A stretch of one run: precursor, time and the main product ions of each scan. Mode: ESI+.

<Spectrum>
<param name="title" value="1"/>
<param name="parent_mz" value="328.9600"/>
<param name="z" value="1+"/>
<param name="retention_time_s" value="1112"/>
<mz>312.938 313.939 328.965</mz>
<intensity>1 1 100</intensity>
</Spectrum>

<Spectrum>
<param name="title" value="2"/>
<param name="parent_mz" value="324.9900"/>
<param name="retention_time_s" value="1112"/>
<mz>309.963 324.988</mz>
<intensity>1 100</intensity>
</Spectrum>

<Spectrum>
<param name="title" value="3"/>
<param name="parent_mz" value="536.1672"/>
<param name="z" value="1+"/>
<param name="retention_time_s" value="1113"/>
<mz>147.066 149.045 167.056 221.085 223.064 239.096 281.052 299.063 326.967 341.019 344.978 359.030 415.038</mz>
<intensity>14 45 5 13 11 4 100 65 12 15 16 10 51</intensity>
</Spectrum>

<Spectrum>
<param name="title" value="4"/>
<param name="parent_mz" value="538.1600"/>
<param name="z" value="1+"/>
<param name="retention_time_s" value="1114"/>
<mz>147.066 149.045 150.044 151.042 167.056 221.085 223.066 281.052 282.053 283.050 299.063 300.063 301.060 328.964 341.019 343.017 344.977 346.975 361.027 415.035 416.039 417.036</mz>
<intensity>20 79 10 21 9 18 13 88 43 100 60 31 71 15 7 20 9 24 14 11 15 95</intensity>
</Spectrum>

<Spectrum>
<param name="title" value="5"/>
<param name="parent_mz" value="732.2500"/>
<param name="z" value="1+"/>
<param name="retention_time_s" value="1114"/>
<mz>163.062 237.080 238.081 239.077 311.100</mz>
<intensity>4 100 27 30 4</intensity>
</Spectrum>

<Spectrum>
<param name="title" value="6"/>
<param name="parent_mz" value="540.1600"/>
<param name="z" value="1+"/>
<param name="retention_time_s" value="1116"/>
<mz>147.066 149.046 150.044 151.042 223.080 281.053 282.052 283.050 284.051 285.047 299.062 300.063 301.060 302.060 303.057 343.017 345.013 346.976 348.973 417.037 418.037 419.034</mz>
<intensity>14 54 11 30 8 25 27 100 30 37 11 12 62 19 23 14 8 12 12 19 14 70</intensity>
</Spectrum>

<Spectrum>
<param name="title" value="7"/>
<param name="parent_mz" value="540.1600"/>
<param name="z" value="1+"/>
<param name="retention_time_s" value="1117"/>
<mz>283.064 285.103 506.167 507.119 522.255 523.142</mz>
<intensity>10 4 4 37 6 100</intensity>
</Spectrum>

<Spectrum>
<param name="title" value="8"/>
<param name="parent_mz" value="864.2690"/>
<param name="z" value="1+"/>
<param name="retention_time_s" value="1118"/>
<mz>147.067 149.046 207.032 221.086 223.064 225.043 237.080 267.000 281.052 285.011 299.063 311.100 341.019 355.071 359.031 371.101 414.162 415.042 429.090</mz>
<intensity>4 13 3 7 13 8 61 15 28 29 22 3 44 100 25 3 3 5 10</intensity>
</Spectrum>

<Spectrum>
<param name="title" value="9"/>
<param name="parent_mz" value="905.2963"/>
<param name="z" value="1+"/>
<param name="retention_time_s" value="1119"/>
<mz>329.203 397.328 460.687 497.516 647.419 683.176 742.894 755.388 775.547 804.239 817.060 820.288 831.162 841.808 844.824 845.665 847.230 849.539 861.224 887.008 887.745 888.796</mz>
<intensity>12 10 9 13 10 28 35 21 12 14 100 27 10 10 13 25 21 11 33 45 91 63</intensity>
</Spectrum>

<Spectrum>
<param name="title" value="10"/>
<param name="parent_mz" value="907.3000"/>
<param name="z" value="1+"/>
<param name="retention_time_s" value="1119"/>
<mz>331.192 361.264 429.163 585.366 611.013 663.378 685.139 745.073 751.672 806.552 819.053 821.603 822.402 830.382 837.011 846.787 847.671 863.317 889.604 890.652 898.205 900.716</mz>
<intensity>20 16 32 28 19 17 38 19 32 19 100 28 31 42 27 18 28 22 82 21 23 34</intensity>
</Spectrum>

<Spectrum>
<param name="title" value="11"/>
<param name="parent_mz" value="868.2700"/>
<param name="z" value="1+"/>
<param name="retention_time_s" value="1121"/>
<mz>355.057 356.130 357.089 358.083 359.091 373.170 430.331 431.139 446.210 447.246 449.269 505.144 506.281 507.244 579.323 580.282 581.211 803.215 817.231 818.381 819.353 833.233</mz>
<intensity>12 12 21 8 5 5 4 7 4 8 4 7 4 5 4 5 8 4 5 24 100 22</intensity>
</Spectrum>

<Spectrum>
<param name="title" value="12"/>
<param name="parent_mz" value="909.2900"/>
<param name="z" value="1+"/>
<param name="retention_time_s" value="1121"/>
<mz>239.108 389.243 393.349 431.669 517.328 567.881 649.470 682.469 685.366 705.431 744.011 786.948 803.021 807.186 819.269 821.208 824.186 850.135 851.850 865.373 871.698 892.794</mz>
<intensity>46 36 37 43 46 86 60 64 63 84 100 48 47 44 48 72 45 35 40 85 35 47</intensity>
</Spectrum>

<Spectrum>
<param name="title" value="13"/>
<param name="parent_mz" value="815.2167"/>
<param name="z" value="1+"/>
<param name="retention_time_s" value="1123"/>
<mz>339.344 355.183 433.314 529.254 576.393 641.272 682.953 685.778 697.082 699.302 713.764 721.584 730.392 738.102 741.572 754.840 755.597 757.592 771.545 784.633 797.102 799.449</mz>
<intensity>19 74 18 30 18 19 26 40 28 23 26 28 59 19 37 30 29 61 28 22 100 21</intensity>
</Spectrum>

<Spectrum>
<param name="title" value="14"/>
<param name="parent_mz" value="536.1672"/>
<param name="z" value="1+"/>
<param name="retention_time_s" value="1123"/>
<mz>147.066 149.046 167.056 221.085 223.065 225.044 239.096 281.053 299.063 326.967 341.019 344.978 355.071 359.030 415.039</mz>
<intensity>16 51 5 14 9 4 4 100 67 14 16 20 3 10 42</intensity>
</Spectrum>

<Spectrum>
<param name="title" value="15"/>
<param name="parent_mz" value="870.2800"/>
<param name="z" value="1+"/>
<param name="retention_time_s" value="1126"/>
<mz>356.185 357.082 358.088 359.118 449.229 507.085 820.453 821.289 835.413</mz>
<intensity>12 15 14 15 10 12 26 100 25</intensity>
</Spectrum>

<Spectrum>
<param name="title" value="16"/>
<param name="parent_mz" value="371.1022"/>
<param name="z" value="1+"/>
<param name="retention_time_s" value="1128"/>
<mz>149.046 267.000 268.980 281.053 285.011 299.063 339.039 355.071</mz>
<intensity>6 52 3 10 100 6 5 78</intensity>
</Spectrum>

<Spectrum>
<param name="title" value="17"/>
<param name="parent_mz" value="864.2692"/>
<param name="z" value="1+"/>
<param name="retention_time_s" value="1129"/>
<mz>96.115 146.932 149.045 176.912 212.761 223.064 225.044 237.080 281.052 285.011 299.063 341.019 344.259 355.071 359.030 374.828 383.875 772.045</mz>
<intensity>6 6 16 6 6 9 10 57 37 22 25 41 7 100 23 6 7 8</intensity>
</Spectrum>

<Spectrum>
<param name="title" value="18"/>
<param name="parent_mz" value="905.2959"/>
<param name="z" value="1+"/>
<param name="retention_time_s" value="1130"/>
<mz>371.285 379.221 385.424 457.266 469.250 485.348 503.273 657.595 683.143 720.290 733.576 743.090 789.427 817.021 820.459 843.604 847.498 858.407 869.217 873.930 887.695 888.798</mz>
<intensity>13 16 9 9 20 13 14 11 32 20 11 15 9 76 14 24 16 10 9 21 100 79</intensity>
</Spectrum>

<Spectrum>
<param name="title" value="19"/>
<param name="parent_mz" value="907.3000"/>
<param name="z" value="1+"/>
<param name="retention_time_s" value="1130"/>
<mz>417.361 430.239 475.343 476.008 527.161 545.362 581.145 601.427 663.454 717.525 719.491 743.086 745.180 775.414 819.106 821.788 845.337 848.320 871.358 872.903 876.778 889.889</mz>
<intensity>16 17 11 10 13 28 26 12 18 10 21 14 62 17 100 14 10 14 11 11 26 30</intensity>
</Spectrum>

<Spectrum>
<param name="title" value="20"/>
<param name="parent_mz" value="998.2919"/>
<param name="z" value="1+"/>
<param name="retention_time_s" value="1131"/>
<mz>147.066 149.046 207.034 221.085 223.065 225.044 267.000 281.052 285.011 299.063 324.989 341.019 344.977 355.071 359.030 371.104 415.040 429.090</mz>
<intensity>5 19 4 6 11 14 20 39 40 24 3 51 3 100 38 4 6 11</intensity>
</Spectrum>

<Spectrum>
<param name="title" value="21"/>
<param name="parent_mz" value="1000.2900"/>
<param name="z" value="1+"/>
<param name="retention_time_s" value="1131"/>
<mz>147.066 149.046 221.085 225.044 267.000 281.052 282.052 283.049 285.010 286.013 287.007 299.063 300.062 341.019 342.020 343.020 355.071 356.071 357.069 359.030 360.030 361.029</mz>
<intensity>9 25 12 14 23 41 12 10 51 12 12 29 11 51 21 15 100 43 35 35 12 13</intensity>
</Spectrum>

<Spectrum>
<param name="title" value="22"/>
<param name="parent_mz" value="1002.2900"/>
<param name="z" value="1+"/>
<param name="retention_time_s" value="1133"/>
<mz>149.045 225.046 266.999 268.996 281.052 283.050 285.012 286.012 287.006 299.061 301.062 341.018 342.021 343.018 355.072 356.072 357.068 358.074 359.033 360.030 361.026 881.730</mz>
<intensity>31 19 16 15 41 33 34 27 22 20 23 45 24 41 72 52 100 17 15 26 24 14</intensity>
</Spectrum>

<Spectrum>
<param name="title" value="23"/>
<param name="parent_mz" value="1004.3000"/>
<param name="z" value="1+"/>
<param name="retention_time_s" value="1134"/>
<mz>431.105 505.156 507.143 968.429 969.265</mz>
<intensity>17 14 13 44 100</intensity>
</Spectrum>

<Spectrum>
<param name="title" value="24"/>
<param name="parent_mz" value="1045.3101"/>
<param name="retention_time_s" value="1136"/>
<mz>906.233 938.512 985.021 994.209 1009.092 1010.224 1011.520 1028.122 1029.354</mz>
<intensity>3 4 3 100 4 14 3 5 6</intensity>
</Spectrum>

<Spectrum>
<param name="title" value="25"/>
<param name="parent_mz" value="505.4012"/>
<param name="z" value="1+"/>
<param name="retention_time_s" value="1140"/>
<mz>103.935 147.067 149.045 150.044 151.043 162.896 167.057 221.085 236.926 252.954 281.053 282.054 283.050 283.274 299.061 301.061 328.965 343.018 346.977 417.036</mz>
<intensity>9 19 100 14 25 8 18 16 8 9 54 23 54 9 25 41 13 19 26 60</intensity>
</Spectrum>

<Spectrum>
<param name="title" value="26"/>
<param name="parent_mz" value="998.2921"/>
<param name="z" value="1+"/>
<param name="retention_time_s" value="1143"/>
<mz>147.066 149.045 221.085 223.064 225.045 267.000 281.052 285.011 299.063 324.985 341.019 355.071 359.030 371.101 400.995 415.036 429.089 658.739 664.687</mz>
<intensity>5 17 6 9 12 19 40 42 27 3 51 100 35 5 4 6 12 3 3</intensity>
</Spectrum>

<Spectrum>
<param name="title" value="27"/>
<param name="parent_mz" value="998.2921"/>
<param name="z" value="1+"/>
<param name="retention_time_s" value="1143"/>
<mz>267.072 281.048 299.083 341.012 355.072 371.104 429.110 445.106 503.073 519.159 725.152 741.236 947.184 961.107 962.021 963.229</mz>
<intensity>4 11 4 9 28 16 46 15 45 6 4 4 4 3 12 100</intensity>
</Spectrum>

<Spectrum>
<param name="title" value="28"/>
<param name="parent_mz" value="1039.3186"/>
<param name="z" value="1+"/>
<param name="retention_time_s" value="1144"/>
<mz>505.264 523.435 655.333 663.375 677.289 763.501 881.306 888.485 889.659 910.534 914.436 923.300 929.730 951.166 954.152 979.315 994.821 995.717 1003.871 1013.928 1021.017 1022.904</mz>
<intensity>53 51 29 49 49 24 27 38 66 36 33 41 31 33 70 95 54 70 100 29 67 68</intensity>
</Spectrum>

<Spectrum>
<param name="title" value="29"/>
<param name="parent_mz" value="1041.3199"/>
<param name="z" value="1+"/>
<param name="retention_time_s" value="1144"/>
<mz>411.175 425.277 443.283 652.380 693.419 702.277 850.625 869.301 883.272 891.465 893.699 895.676 923.411 943.434 953.140 954.363 982.330 996.154 1005.318 1006.392 1023.818 1024.767</mz>
<intensity>35 27 35 100 45 43 59 32 26 37 32 64 73 35 48 28 47 71 67 31 28 43</intensity>
</Spectrum>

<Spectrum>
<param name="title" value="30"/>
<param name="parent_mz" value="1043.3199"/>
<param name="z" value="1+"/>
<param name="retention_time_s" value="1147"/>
<mz>381.414 671.436 695.144 829.326 841.183 844.180 889.222 895.299 939.616 940.694 945.483 958.443 969.440 974.726 980.376 983.745 999.271 1007.227 1012.049 1025.128 1025.865 1026.986</mz>
<intensity>23 31 52 36 33 25 51 35 26 28 34 61 30 35 26 29 32 30 29 75 49 100</intensity>
</Spectrum>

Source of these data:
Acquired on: LTQ Velos ETD
Run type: blank
Method: LC-MS/MS lipidomics, positive mode
Data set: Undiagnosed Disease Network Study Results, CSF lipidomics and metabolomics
